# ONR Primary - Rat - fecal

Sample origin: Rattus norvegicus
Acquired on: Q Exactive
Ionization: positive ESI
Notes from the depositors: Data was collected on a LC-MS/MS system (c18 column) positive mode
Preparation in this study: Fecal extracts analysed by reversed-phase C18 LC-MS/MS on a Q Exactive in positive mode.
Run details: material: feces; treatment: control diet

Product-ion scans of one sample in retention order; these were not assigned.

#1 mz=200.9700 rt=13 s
strong (>30%): 190.989
medium (5-30%): 84.960 116.988 134.999 153.010 162.994 172.978 191.990 200.973
weak (<5%): 102.970 144.983 163.995

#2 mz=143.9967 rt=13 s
strong (>30%): 84.960
medium (5-30%): 102.022 102.970
weak (<5%): 56.965 84.012 84.081 120.033 120.981

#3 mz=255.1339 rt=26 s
strong (>30%): 84.081 139.050 255.137
medium (5-30%): 55.055 70.065 72.081 83.050 96.081 100.076 101.060 110.072 111.055 112.076 116.071 122.072 123.056 126.023 126.056 130.087 133.032 136.077 138.056 140.083 154.051 154.087 155.082 190.099 192.103 195.113 196.097 196.111 208.061 209.130 210.114 237.123 238.120

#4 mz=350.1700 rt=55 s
strong (>30%): 350.172
medium (5-30%): 71.050 75.957 84.081 86.097 101.060 116.071 122.072 130.098 136.076 155.946 156.059 272.140 303.792 315.134
weak (<5%): 70.066

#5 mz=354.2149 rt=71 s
strong (>30%): 122.071
medium (5-30%): 233.149 354.216
weak (<5%): 81.045 110.072

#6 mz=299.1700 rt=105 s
strong (>30%): 299.172
medium (5-30%): 84.081 101.060 157.076 199.087
weak (<5%): 55.055 59.933 70.066 72.081 95.018 122.072

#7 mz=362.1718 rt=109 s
strong (>30%): 362.171
medium (5-30%): 84.081 165.866 238.827 262.118 313.937
weak (<5%): 55.898

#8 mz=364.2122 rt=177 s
strong (>30%): 364.214
medium (5-30%): 263.140
weak (<5%): 70.066 84.081 86.097 122.071 196.184 221.165 279.127 297.138 328.194 346.205

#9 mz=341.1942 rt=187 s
strong (>30%): 341.194
medium (5-30%): 83.086 84.081 86.097 119.086 126.092 133.102 261.090 265.086
weak (<5%): 86.091 105.069 120.081 248.278

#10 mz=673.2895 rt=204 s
strong (>30%): 343.166 344.174
medium (5-30%): 285.160 345.179 673.289
weak (<5%): 271.145 469.258

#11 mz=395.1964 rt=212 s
strong (>30%): 395.197
medium (5-30%): 70.065 72.081 72.997 81.070 84.081 107.086 109.101 121.101 219.251 272.237 295.144 333.117 359.270 377.236 377.283

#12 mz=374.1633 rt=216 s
strong (>30%): 170.060
medium (5-30%): 171.064 215.083 229.159 275.164
weak (<5%): 84.081 99.120 169.103 171.117 209.044 210.950 211.149 303.705 374.165

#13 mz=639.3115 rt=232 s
strong (>30%): 212.066 224.066 345.156 389.147 514.229
medium (5-30%): 225.070 337.155 470.239 621.537 639.319
weak (<5%): 77.898 123.963 140.068 154.919 211.205 263.027

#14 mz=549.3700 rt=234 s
strong (>30%): 83.982 93.070 111.986 363.251 481.250

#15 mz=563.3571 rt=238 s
strong (>30%): 563.358
weak (<5%): 58.962 59.053 68.909 92.902 107.086 131.078 263.319

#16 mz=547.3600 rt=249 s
strong (>30%): 547.362
weak (<5%): 114.901 137.072 140.857 165.994 181.205 192.215 202.932 356.101 379.248 413.859 483.228

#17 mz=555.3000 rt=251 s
strong (>30%): 368.219 378.203 396.214
medium (5-30%): 86.097 92.029 157.923 160.986 166.996 247.109 257.150 265.116 310.175 350.209 352.186 379.207 397.219 527.312 555.303

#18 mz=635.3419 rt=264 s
strong (>30%): 202.084 331.163
medium (5-30%): 148.073 204.063 206.079 327.169 358.295 424.713 463.115 520.102
weak (<5%): 62.074 86.096 140.070 157.931 239.827 332.169

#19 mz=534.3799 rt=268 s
strong (>30%): 144.102
medium (5-30%): 84.081 140.068 362.234 534.384
weak (<5%): 465.254

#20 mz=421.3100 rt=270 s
strong (>30%): 95.086 145.101 159.118 173.133 187.148 199.149 421.305
medium (5-30%): 67.055 69.070 81.070 91.054 105.070 107.086 109.101 111.081 119.086 121.101 124.040 131.086 133.101 135.117 147.117 149.132 157.101 161.133 171.117 175.149 185.133 189.164 197.133 201.164 213.164 339.233 355.265 403.248 403.299

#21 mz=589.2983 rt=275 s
strong (>30%): 202.084 285.122
medium (5-30%): 148.074 180.101 297.121 299.139 313.151 315.168 325.152 589.303
weak (<5%): 68.895 112.040

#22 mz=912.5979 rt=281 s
strong (>30%): 431.277 504.312
medium (5-30%): 432.281 505.315
weak (<5%): 503.302

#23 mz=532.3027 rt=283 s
strong (>30%): 532.304
weak (<5%): 55.923 81.070 95.086 97.919 110.070 151.027

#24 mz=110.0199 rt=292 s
strong (>30%): 87.004
medium (5-30%): 67.055 77.999 88.004 96.009
weak (<5%): 72.937 81.070 97.010

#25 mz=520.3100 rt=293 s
strong (>30%): 520.304
medium (5-30%): 75.027 75.881 93.071 95.086 107.086 109.102 119.086 120.082 121.102 145.102 166.087 479.199

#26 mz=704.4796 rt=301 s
strong (>30%): 59.050 131.070
medium (5-30%): 103.075 117.091 185.078 199.163 205.015 390.419 412.266 415.317 440.008 479.138 668.066

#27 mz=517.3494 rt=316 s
strong (>30%): 144.102 517.355
medium (5-30%): 63.026 64.001 84.081

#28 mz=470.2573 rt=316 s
strong (>30%): 447.242
medium (5-30%): 429.231 448.246
weak (<5%): 80.948 107.086 121.101 133.101 470.253

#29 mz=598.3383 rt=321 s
strong (>30%): 162.055 180.102 190.050 208.061
medium (5-30%): 181.105 298.262 540.587
weak (<5%): 212.172

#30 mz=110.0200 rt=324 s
strong (>30%): 87.004
medium (5-30%): 67.055 77.999 88.005 96.009
weak (<5%): 69.070 81.070 97.010

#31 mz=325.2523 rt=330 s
strong (>30%): 145.101 147.117 325.249
medium (5-30%): 93.070 95.086 105.070 107.086 109.102 159.117 161.133 165.127 197.132 199.148 211.148 213.164 215.180 255.211 307.241
weak (<5%): 67.055 81.070 91.055 119.086 121.101 133.101 135.117 148.120 157.101 173.133 175.148 201.164 237.166 308.245

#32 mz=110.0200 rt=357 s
strong (>30%): 87.004
medium (5-30%): 67.055 77.999 88.004 96.009 97.010
weak (<5%): 72.938 81.070

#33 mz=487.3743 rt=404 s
strong (>30%): 80.948
weak (<5%): 81.070 177.094

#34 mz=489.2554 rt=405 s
strong (>30%): 421.270
medium (5-30%): 82.945 90.977 95.086 422.275 489.260
weak (<5%): 80.948 81.070 97.980 97.987

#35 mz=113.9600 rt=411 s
strong (>30%): 72.937 90.948
medium (5-30%): 71.029 71.941 71.953 90.001 91.001 96.081
weak (<5%): 69.045 69.071 70.066 72.060 73.105 74.097 79.055 86.061 107.019

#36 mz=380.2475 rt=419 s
strong (>30%): 321.210 339.222 357.233
medium (5-30%): 100.076 225.921 235.803 329.907 380.252

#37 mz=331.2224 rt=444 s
strong (>30%): 331.224
medium (5-30%): 62.982 106.141 195.971

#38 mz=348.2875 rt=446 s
strong (>30%): 307.225 348.288
medium (5-30%): 87.969 90.977 142.063 158.935 267.798

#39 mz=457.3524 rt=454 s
strong (>30%): 115.037 165.092 184.890 457.351
medium (5-30%): 109.101 283.917
weak (<5%): 58.982

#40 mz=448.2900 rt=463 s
strong (>30%): 299.234
medium (5-30%): 53.037 119.006 156.879 229.177 246.063
